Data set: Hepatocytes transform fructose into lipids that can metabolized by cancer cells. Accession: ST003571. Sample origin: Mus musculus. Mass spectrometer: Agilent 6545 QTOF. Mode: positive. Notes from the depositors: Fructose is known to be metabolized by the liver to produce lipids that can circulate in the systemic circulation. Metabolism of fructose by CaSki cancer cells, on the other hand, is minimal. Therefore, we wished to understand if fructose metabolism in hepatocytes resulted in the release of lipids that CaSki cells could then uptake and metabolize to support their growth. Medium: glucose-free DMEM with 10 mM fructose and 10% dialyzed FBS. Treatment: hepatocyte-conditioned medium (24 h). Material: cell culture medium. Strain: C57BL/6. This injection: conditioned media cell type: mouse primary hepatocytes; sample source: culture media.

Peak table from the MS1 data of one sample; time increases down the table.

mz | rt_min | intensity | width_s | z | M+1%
892.5 | 1.41 | 3.1e2 | 4 | - | -
430.9 | 1.42 | 5.3e2 | 3 | - | -
565.4 | 1.42 | 4.6e2 | 6 | - | -
431.1 | 1.42 | 4.2e2 | 2 | - | -
498.9 | 1.42 | 4.1e2 | 2 | - | -
804.5 | 1.42 | 3.8e2 | 23 | - | -
609.4 | 1.42 | 3.5e2 | 6 | - | -
716.4 | 1.42 | 3.4e2 | 20 | - | -
526.9 | 1.42 | 2.5e2 | 5 | - | -
768.5 | 1.43 | 5.7e2 | 2 | - | -
418.3 | 1.43 | 4.6e2 | 7 | - | -
702.9 | 1.43 | 3.6e2 | 2 | - | -
634.9 | 1.43 | 2.9e2 | 2 | - | -
356.1 | 1.43 | 5.7e2 | 3 | - | -
209.1 | 1.43 | 5.5e2 | 8 | - | -
315.3 | 1.43 | 5.5e2 | 7 | - | -
459.3 | 1.43 | 5.4e2 | 6 | - | -
247.1 | 1.44 | 5.2e2 | 4 | - | -
374.2 | 1.44 | 4.7e2 | 6 | - | -
169.1 | 1.46 | 5.8e2 | 4 | - | -
402.3 | 1.46 | 5.3e2 | 7 | - | -
184.2 | 1.48 | 4.8e2 | 21 | - | -
230.2 | 1.48 | 4.7e2 | 6 | - | -
259.1 | 1.48 | 3.6e2 | 2 | - | -
287.0 | 1.48 | 5.3e2 | 5 | - | -
231.1 | 1.48 | 4.4e2 | 3 | - | -
233.2 | 1.49 | 3.9e2 | 6 | - | -
354.9 | 1.50 | 3.9e2 | 2 | - | -
358.2 | 1.51 | 5.6e2 | 13 | - | -
314.2 | 1.51 | 4.9e2 | 5 | - | -
682.8 | 1.51 | 3.6e2 | 5 | - | -
356.2 | 1.53 | 2.9e2 | 3 | - | -
300.7 | 1.53 | 4.5e2 | 3 | - | -
205.1 | 1.54 | 4.2e2 | 8 | - | -
504.3 | 1.54 | 4.2e2 | 3 | - | -
1051.7 | 1.55 | 5.8e2 | 3 | 1 | 65
660.8 | 1.55 | 5.5e2 | 5 | - | -
236.9 | 1.55 | 3.4e2 | 4 | - | -
236.2 | 1.55 | 2.9e2 | 3 | - | -
150.1 | 1.58 | 3.7e2 | 7 | - | -
454.2 | 1.58 | 4.9e2 | 7 | - | -
167.1 | 1.58 | 4.5e2 | 7 | - | -
216.1 | 1.58 | 4.1e2 | 9 | - | -
814.8 | 1.59 | 4.3e2 | 20 | - | -
456.8 | 1.59 | 4.0e2 | 7 | - | -
349.1 | 1.60 | 3.9e2 | 4 | - | -
287.1 | 1.60 | 3.8e2 | 7 | - | -
237.0 | 1.60 | 3.3e2 | 8 | - | -
232.1 | 1.61 | 4.5e2 | 4 | - | -
320.2 | 1.61 | 2.9e2 | 3 | - | -
202.1 | 1.62 | 4.5e2 | 7 | - | -
468.3 | 1.62 | 4.3e2 | 5 | - | -
309.1 | 1.63 | 5.4e2 | 5 | - | -
251.1 | 1.63 | 4.9e2 | 7 | - | -
234.1 | 1.63 | 4.5e2 | 5 | - | -
345.2 | 1.63 | 5.3e2 | 5 | - | -
251.2 | 1.63 | 4.3e2 | 6 | - | -
804.5 | 1.63 | 3.9e2 | 5 | - | -
337.1 | 1.63 | 3.7e2 | 5 | - | -
572.4 | 1.63 | 2.8e2 | 5 | - | -
278.2 | 1.64 | 4.2e2 | 7 | - | -
848.5 | 1.64 | 3.9e2 | 22 | - | -
1166.7 | 1.64 | 3.7e2 | 12 | - | -
892.5 | 1.64 | 3.0e2 | 2 | - | -
760.5 | 1.65 | 4.2e2 | 6 | - | -
159.1 | 1.66 | 5.4e2 | 7 | - | -
296.2 | 1.66 | 4.7e2 | 5 | - | -
1342.7 | 1.67 | 3.2e2 | 4 | - | -
990.7 | 1.68 | 4.5e2 | 14 | - | -
334.3 | 1.70 | 5.7e2 | 6 | - | -
222.1 | 1.70 | 3.9e2 | 5 | - | -
244.2 | 1.73 | 2.5e2 | 2 | - | -
668.0 | 1.75 | 5.4e2 | 25 | - | -
588.8 | 1.75 | 3.6e2 | 6 | - | -
265.1 | 1.76 | 5.0e2 | 6 | - | -
668.5 | 1.76 | 3.6e2 | 8 | - | -
804.5 | 1.76 | 3.0e2 | 5 | - | -
184.2 | 1.77 | 4.3e2 | 4 | - | -
716.4 | 1.77 | 3.1e2 | 7 | - | -
466.2 | 1.79 | 4.9e2 | 5 | - | -
449.1 | 1.79 | 4.5e2 | 6 | - | -
209.2 | 1.80 | 4.6e2 | 5 | - | -
456.3 | 1.82 | 3.6e2 | 6 | - | -
764.8 | 1.85 | 2.5e2 | 4 | - | -
398.3 | 1.87 | 4.3e2 | 6 | - | -
373.2 | 1.88 | 4.8e2 | 6 | - | -
239.2 | 1.89 | 5.7e2 | 5 | - | -
211.2 | 1.90 | 5.8e2 | 8 | - | -
447.3 | 1.91 | 4.1e2 | 11 | - | -
261.1 | 1.91 | 2.9e2 | 2 | - | -
246.2 | 1.92 | 4.0e2 | 5 | - | -
351.2 | 1.93 | 5.4e2 | 8 | - | -
371.2 | 1.94 | 4.9e2 | 6 | - | -
576.3 | 1.94 | 2.3e2 | 4 | - | -
418.2 | 1.96 | 5.6e2 | 8 | - | -
231.1 | 1.96 | 4.1e2 | 5 | - | -
1474.7 | 1.97 | 4.4e2 | 18 | - | -
533.3 | 1.97 | 4.2e2 | 6 | - | -
508.2 | 1.97 | 3.8e2 | 5 | - | -
892.5 | 1.97 | 3.4e2 | 15 | - | -
233.1 | 1.97 | 3.1e2 | 3 | - | -
219.1 | 1.98 | 3.7e2 | 5 | - | -
704.9 | 1.99 | 5.6e2 | 147 | - | -
189.1 | 1.99 | 5.4e2 | 6 | - | -
504.3 | 1.99 | 5.0e2 | 5 | - | -
264.1 | 2.00 | 4.0e2 | 6 | - | -
157.1 | 2.00 | 4.0e2 | 6 | - | -
163.1 | 2.01 | 5.3e2 | 4 | - | -
445.2 | 2.01 | 5.1e2 | 9 | - | -
1342.7 | 2.01 | 3.4e2 | 3 | - | -
527.3 | 2.01 | 3.1e2 | 6 | - | -
566.8 | 2.01 | 3.1e2 | 7 | - | -
491.3 | 2.02 | 4.7e2 | 10 | - | -
804.5 | 2.02 | 4.0e2 | 35 | - | -
309.1 | 2.03 | 5.5e2 | 5 | - | -
177.1 | 2.03 | 3.1e2 | 7 | - | -
409.3 | 2.05 | 3.2e2 | 2 | - | -
484.4 | 2.05 | 2.9e2 | 5 | - | -
760.5 | 2.08 | 3.5e2 | 15 | - | -
610.8 | 2.09 | 3.2e2 | 5 | - | -
446.1 | 2.10 | 3.5e2 | 8 | - | -
447.3 | 2.10 | 3.1e2 | 5 | - | -
253.2 | 2.13 | 5.8e2 | 6 | - | -
357.2 | 2.13 | 4.2e2 | 4 | - | -
572.4 | 2.15 | 2.6e2 | 3 | - | -
832.5 | 2.16 | 4.8e2 | 11 | - | -
876.5 | 2.16 | 3.7e2 | 8 | - | -
528.4 | 2.17 | 2.5e2 | 2 | - | -
390.9 | 2.20 | 3.7e2 | 7 | - | -
716.4 | 2.20 | 3.4e2 | 16 | - | -
764.8 | 2.20 | 3.0e2 | 8 | - | -
610.8 | 2.20 | 2.3e2 | 5 | - | -
880.8 | 2.20 | 2.2e2 | 3 | - | -
1342.7 | 2.21 | 2.9e2 | 15 | - | -
848.5 | 2.21 | 3.5e2 | 16 | - | -
668.0 | 2.21 | 2.9e2 | 5 | - | -
1452.7 | 2.21 | 2.7e2 | 6 | - | -
389.3 | 2.22 | 3.1e2 | 5 | - | -
657.4 | 2.23 | 3.5e2 | 3 | - | -
612.4 | 2.24 | 5.6e2 | 10 | - | -
502.3 | 2.25 | 4.3e2 | 7 | - | -
514.4 | 2.25 | 4.1e2 | 5 | - | -
656.4 | 2.26 | 5.6e2 | 11 | - | -
415.2 | 2.26 | 5.2e2 | 7 | - | -
588.8 | 2.26 | 3.2e2 | 21 | - | -
269.2 | 2.26 | 3.0e2 | 6 | - | -
559.4 | 2.27 | 4.5e2 | 5 | - | -
1320.7 | 2.28 | 5.4e2 | 296 | - | -
214.9 | 2.28 | 3.4e2 | 12 | - | -
446.0 | 2.28 | 3.3e2 | 4 | - | -
445.6 | 2.30 | 2.8e2 | 2 | - | -
484.4 | 2.31 | 3.9e2 | 4 | - | -
566.8 | 2.31 | 2.6e2 | 5 | - | -
568.3 | 2.31 | 3.8e2 | 5 | - | -
528.4 | 2.31 | 2.8e2 | 8 | - | -
725.0 | 2.32 | 4.5e2 | 17 | - | -
996.6 | 2.32 | 4.2e2 | 2 | - | -
242.9 | 2.33 | 5.0e2 | 47 | - | -
725.5 | 2.34 | 4.6e2 | 16 | - | -
484.0 | 2.36 | 4.7e2 | 9 | - | -
390.9 | 2.36 | 4.6e2 | 7 | - | -
267.2 | 2.36 | 3.9e2 | 7 | - | -
515.4 | 2.36 | 3.5e2 | 10 | - | -
254.3 | 2.36 | 5.5e2 | 7 | - | -
483.6 | 2.36 | 4.7e2 | 11 | - | -
668.0 | 2.36 | 3.0e2 | 4 | - | -
463.2 | 2.39 | 4.0e2 | 6 | - | -
617.5 | 2.43 | 3.7e2 | 9 | - | -
268.1 | 2.44 | 3.4e2 | 6 | - | -
760.5 | 2.46 | 3.7e2 | 32 | - | -
444.3 | 2.46 | 3.0e2 | 4 | - | -
238.1 | 2.47 | 3.8e2 | 5 | - | -
528.4 | 2.47 | 2.8e2 | 5 | - | -
489.3 | 2.48 | 4.9e2 | 8 | - | -
469.4 | 2.48 | 4.6e2 | 6 | - | -
1254.7 | 2.49 | 2.5e2 | 5 | - | -
1518.6 | 2.49 | 2.5e2 | 3 | - | -
431.2 | 2.50 | 4.9e2 | 6 | - | -
331.1 | 2.50 | 4.3e2 | 6 | - | -
297.2 | 2.50 | 3.9e2 | 13 | - | -
1474.7 | 2.50 | 4.5e2 | 108 | - | -
484.0 | 2.50 | 3.2e2 | 4 | - | -
483.6 | 2.52 | 4.0e2 | 4 | - | -
588.8 | 2.53 | 3.5e2 | 9 | - | -
393.8 | 2.54 | 5.2e2 | 7 | - | -
323.1 | 2.55 | 4.4e2 | 4 | - | -
251.2 | 2.55 | 3.9e2 | 5 | - | -
390.9 | 2.56 | 4.6e2 | 17 | - | -
716.4 | 2.56 | 2.8e2 | 3 | - | -
214.9 | 2.57 | 3.8e2 | 7 | - | -
251.1 | 2.57 | 3.4e2 | 6 | - | -
256.3 | 2.59 | 5.2e2 | 20 | - | -
305.3 | 2.59 | 3.8e2 | 5 | - | -
880.8 | 2.59 | 2.8e2 | 4 | - | -
334.3 | 2.60 | 4.9e2 | 8 | - | -
295.2 | 2.61 | 5.0e2 | 10 | - | -
502.4 | 2.61 | 4.2e2 | 8 | - | -
566.8 | 2.62 | 4.4e2 | 10 | - | -
716.4 | 2.67 | 2.8e2 | 3 | - | -
529.4 | 2.72 | 3.0e2 | 5 | - | -
1254.7 | 2.74 | 3.2e2 | 10 | - | -
566.8 | 2.74 | 2.8e2 | 6 | - | -
1452.7 | 2.74 | 2.9e2 | 2 | - | -
760.5 | 2.75 | 3.5e2 | 7 | - | -
610.8 | 2.75 | 3.0e2 | 5 | - | -
299.2 | 2.76 | 2.8e2 | 3 | - | -
1276.7 | 2.78 | 5.5e2 | 149 | - | -
600.4 | 2.78 | 3.8e2 | 7 | - | -
390.9 | 2.79 | 3.8e2 | 6 | - | -
848.5 | 2.79 | 3.8e2 | 26 | - | -
990.7 | 2.79 | 2.6e2 | 4 | - | -
313.1 | 2.79 | 4.7e2 | 9 | - | -
214.9 | 2.82 | 3.0e2 | 3 | - | -
281.2 | 2.83 | 3.9e2 | 3 | - | -
323.1 | 2.84 | 5.5e2 | 7 | - | -
410.2 | 2.84 | 4.1e2 | 5 | - | -
1166.7 | 2.86 | 3.6e2 | 6 | - | -
764.8 | 2.86 | 3.2e2 | 2 | - | -
270.3 | 2.87 | 2.6e2 | 2 | - | -
1078.8 | 2.90 | 5.4e2 | 168 | - | -
588.8 | 2.90 | 4.4e2 | 55 | - | -
804.5 | 2.90 | 4.1e2 | 6 | - | -
278.2 | 2.92 | 4.0e2 | 5 | - | -
522.2 | 2.93 | 5.2e2 | 7 | - | -
606.3 | 2.94 | 3.9e2 | 6 | - | -
295.2 | 2.94 | 4.2e2 | 13 | - | -
764.8 | 2.97 | 3.2e2 | 7 | - | -
592.3 | 2.98 | 5.7e2 | 8 | - | -
631.9 | 2.99 | 2.5e2 | 4 | - | -
609.4 | 3.00 | 5.3e2 | 13 | - | -
214.9 | 3.02 | 3.0e2 | 10 | - | -
760.5 | 3.03 | 3.7e2 | 9 | - | -
658.5 | 3.04 | 3.3e2 | 6 | - | -
603.4 | 3.04 | 4.0e2 | 7 | - | -
587.9 | 3.04 | 3.5e2 | 7 | - | -
892.5 | 3.04 | 2.6e2 | 2 | - | -
587.4 | 3.05 | 4.9e2 | 9 | - | -
258.3 | 3.05 | 3.2e2 | 5 | - | -
786.8 | 3.06 | 2.7e2 | 3 | - | -
565.4 | 3.08 | 5.6e2 | 11 | - | -
764.8 | 3.08 | 2.7e2 | 4 | - | -
399.2 | 3.09 | 4.7e2 | 6 | - | -
500.3 | 3.09 | 4.6e2 | 8 | - | -
277.2 | 3.09 | 4.1e2 | 8 | - | -
732.5 | 3.09 | 3.5e2 | 10 | - | -
581.4 | 3.10 | 3.9e2 | 7 | - | -
566.8 | 3.11 | 3.0e2 | 11 | - | -
245.2 | 3.12 | 3.5e2 | 2 | - | -
559.4 | 3.13 | 5.3e2 | 7 | - | -
521.8 | 3.13 | 4.6e2 | 10 | - | -
486.3 | 3.13 | 4.2e2 | 7 | - | -
640.4 | 3.14 | 4.7e2 | 8 | - | -
543.8 | 3.14 | 4.6e2 | 6 | - | -
1496.6 | 3.14 | 4.3e2 | 32 | - | -
537.4 | 3.15 | 4.1e2 | 9 | - | -
980.6 | 3.16 | 5.1e2 | 9 | 1 | 59
1342.7 | 3.16 | 2.8e2 | 6 | - | -
537.9 | 3.17 | 3.7e2 | 4 | - | -
760.5 | 3.17 | 3.1e2 | 6 | - | -
499.3 | 3.18 | 4.7e2 | 10 | - | -
372.3 | 3.18 | 4.3e2 | 6 | - | -
295.2 | 3.18 | 3.5e2 | 7 | - | -
1166.7 | 3.18 | 2.6e2 | 2 | - | -
640.9 | 3.19 | 3.7e2 | 5 | - | -
1254.7 | 3.19 | 2.7e2 | 6 | - | -
515.9 | 3.23 | 3.6e2 | 5 | - | -
937.6 | 3.23 | 3.2e2 | 11 | - | -
493.4 | 3.26 | 5.0e2 | 11 | - | -
893.5 | 3.26 | 4.5e2 | 12 | - | -
477.3 | 3.28 | 3.5e2 | 10 | - | -
880.7 | 3.31 | 4.5e2 | 9 | - | -
1452.7 | 3.32 | 2.7e2 | 3 | - | -
471.3 | 3.33 | 5.5e2 | 7 | - | -
449.3 | 3.35 | 4.2e2 | 7 | - | -
836.6 | 3.35 | 3.9e2 | 9 | - | -
427.3 | 3.38 | 4.2e2 | 5 | - | -
258.3 | 3.39 | 5.1e2 | 8 | - | -
793.6 | 3.42 | 3.0e2 | 5 | - | -
568.3 | 3.44 | 2.3e2 | 4 | - | -
535.3 | 3.46 | 4.7e2 | 10 | - | -
764.8 | 3.47 | 2.8e2 | 11 | - | -
749.5 | 3.48 | 4.3e2 | 6 | - | -
390.9 | 3.50 | 4.4e2 | 42 | - | -
483.4 | 3.51 | 5.6e2 | 8 | - | -
494.3 | 3.54 | 3.0e2 | 8 | - | -
469.4 | 3.56 | 4.1e2 | 6 | - | -
1254.7 | 3.56 | 3.2e2 | 15 | - | -
1650.6 | 3.57 | 2.4e2 | 4 | - | -
672.4 | 3.59 | 5.6e2 | 16 | 1 | 58
628.4 | 3.62 | 5.3e2 | 12 | - | -
1452.7 | 3.62 | 2.9e2 | 8 | - | -
530.4 | 3.63 | 5.4e2 | 18 | - | -
544.3 | 3.63 | 3.2e2 | 4 | - | -
569.3 | 3.68 | 4.3e2 | 7 | - | -
269.3 | 3.70 | 4.7e2 | 10 | - | -
1496.6 | 3.70 | 4.2e2 | 43 | - | -
588.8 | 3.72 | 3.7e2 | 6 | - | -
332.3 | 3.77 | 4.7e2 | 11 | - | -
588.8 | 3.78 | 2.7e2 | 3 | - | -
576.4 | 3.79 | 3.7e2 | 5 | - | -
566.8 | 3.79 | 3.2e2 | 5 | - | -
1342.7 | 3.80 | 2.8e2 | 9 | - | -
362.3 | 3.84 | 5.2e2 | 13 | - | -
532.4 | 3.84 | 3.2e2 | 6 | - | -
258.3 | 3.85 | 5.2e2 | 7 | - | -
412.9 | 3.86 | 3.7e2 | 54 | - | -
804.5 | 3.86 | 3.2e2 | 15 | - | -
265.3 | 3.88 | 4.0e2 | 5 | - | -
617.4 | 3.88 | 3.5e2 | 3 | - | -
175.1 | 3.88 | 3.5e2 | 7 | - | -
655.3 | 3.90 | 5.1e2 | 12 | - | -
467.4 | 3.91 | 4.1e2 | 9 | - | -
488.4 | 3.91 | 2.6e2 | 4 | - | -
562.4 | 3.93 | 4.6e2 | 4 | - | -
487.4 | 3.93 | 2.6e2 | 5 | - | -
880.8 | 3.94 | 2.9e2 | 3 | - | -
390.9 | 3.97 | 3.3e2 | 13 | - | -
568.4 | 3.97 | 3.0e2 | 7 | - | -
990.7 | 3.97 | 2.4e2 | 7 | - | -
588.8 | 3.99 | 3.5e2 | 14 | - | -
566.8 | 4.00 | 3.6e2 | 3 | - | -
546.4 | 4.02 | 3.5e2 | 10 | - | -
401.3 | 4.04 | 4.3e2 | 5 | - | -
487.4 | 4.05 | 3.2e2 | 2 | - | -
528.4 | 4.05 | 2.9e2 | 5 | - | -
1166.7 | 4.06 | 3.1e2 | 7 | - | -
566.8 | 4.07 | 3.2e2 | 3 | - | -
466.4 | 4.07 | 3.0e2 | 3 | - | -
848.5 | 4.11 | 3.7e2 | 32 | - | -
764.8 | 4.11 | 2.6e2 | 3 | - | -
524.4 | 4.12 | 4.6e2 | 8 | - | -
534.3 | 4.13 | 4.8e2 | 9 | - | -
447.2 | 4.14 | 5.3e2 | 8 | - | -
502.3 | 4.15 | 4.8e2 | 6 | - | -
588.8 | 4.15 | 3.4e2 | 7 | - | -
548.3 | 4.16 | 4.0e2 | 6 | - | -
422.4 | 4.17 | 4.3e2 | 7 | - | -
814.8 | 4.17 | 2.5e2 | 3 | - | -
480.3 | 4.19 | 5.4e2 | 10 | - | -
1342.7 | 4.20 | 2.8e2 | 7 | - | -
942.6 | 4.20 | 2.4e2 | 4 | - | -
214.9 | 4.23 | 2.6e2 | 3 | - | -
458.3 | 4.25 | 3.8e2 | 4 | - | -
814.8 | 4.26 | 3.5e2 | 4 | - | -
390.9 | 4.27 | 5.4e2 | 24 | - | -
804.5 | 4.27 | 4.8e2 | 29 | - | -
1474.7 | 4.27 | 3.5e2 | 16 | - | -
854.6 | 4.28 | 5.3e2 | 14 | - | -
898.6 | 4.29 | 4.3e2 | 9 | - | -
1342.7 | 4.29 | 3.2e2 | 6 | - | -
232.2 | 4.30 | 4.4e2 | 4 | - | -
716.4 | 4.31 | 3.7e2 | 9 | - | -
484.4 | 4.34 | 3.6e2 | 6 | - | -
257.3 | 4.34 | 3.3e2 | 2 | - | -
786.8 | 4.34 | 3.3e2 | 6 | - | -
284.3 | 4.35 | 5.3e2 | 8 | - | -
311.2 | 4.35 | 2.8e2 | 4 | - | -
566.8 | 4.36 | 2.7e2 | 5 | - | -
848.5 | 4.39 | 3.3e2 | 8 | - | -
327.1 | 4.39 | 3.0e2 | 3 | - | -
892.5 | 4.40 | 3.5e2 | 13 | - | -
456.2 | 4.40 | 3.3e2 | 5 | - | -
639.4 | 4.43 | 3.2e2 | 3 | - | -
516.4 | 4.44 | 5.4e2 | 19 | - | -
814.8 | 4.44 | 3.4e2 | 3 | - | -
354.3 | 4.44 | 4.6e2 | 9 | - | -
616.5 | 4.47 | 2.9e2 | 4 | - | -
617.9 | 4.47 | 2.7e2 | 2 | - | -
572.4 | 4.47 | 2.6e2 | 3 | - | -
767.5 | 4.48 | 5.1e2 | 9 | - | -
528.4 | 4.48 | 3.4e2 | 6 | - | -
265.3 | 4.49 | 4.1e2 | 4 | - | -
688.5 | 4.49 | 3.7e2 | 10 | - | -
1166.7 | 4.49 | 3.0e2 | 3 | - | -
704.9 | 4.51 | 3.2e2 | 5 | - | -
595.4 | 4.52 | 4.4e2 | 9 | - | -
459.5 | 4.53 | 4.8e2 | 9 | - | -
617.4 | 4.53 | 3.7e2 | 11 | - | -
501.4 | 4.55 | 3.7e2 | 3 | - | -
1342.7 | 4.55 | 3.1e2 | 8 | - | -
723.5 | 4.59 | 5.1e2 | 12 | - | -
543.4 | 4.59 | 4.2e2 | 5 | - | -
484.4 | 4.59 | 2.6e2 | 4 | - | -
573.4 | 4.60 | 5.1e2 | 12 | - | -
892.5 | 4.61 | 3.2e2 | 14 | - | -
228.2 | 4.62 | 4.3e2 | 4 | - | -
572.4 | 4.62 | 3.4e2 | 4 | - | -
370.2 | 4.63 | 4.0e2 | 4 | - | -
1474.7 | 4.64 | 2.9e2 | 9 | - | -
383.2 | 4.65 | 2.7e2 | 8 | - | -
543.4 | 4.66 | 3.3e2 | 6 | - | -
501.4 | 4.66 | 3.0e2 | 4 | - | -
456.2 | 4.66 | 2.4e2 | 3 | - | -
655.3 | 4.68 | 5.8e2 | 9 | - | -
551.3 | 4.68 | 4.5e2 | 13 | - | -
557.4 | 4.68 | 2.8e2 | 5 | - | -
390.9 | 4.69 | 3.5e2 | 6 | - | -
551.8 | 4.69 | 2.7e2 | 2 | - | -
1166.7 | 4.69 | 3.2e2 | 19 | - | -
786.8 | 4.69 | 2.6e2 | 5 | - | -
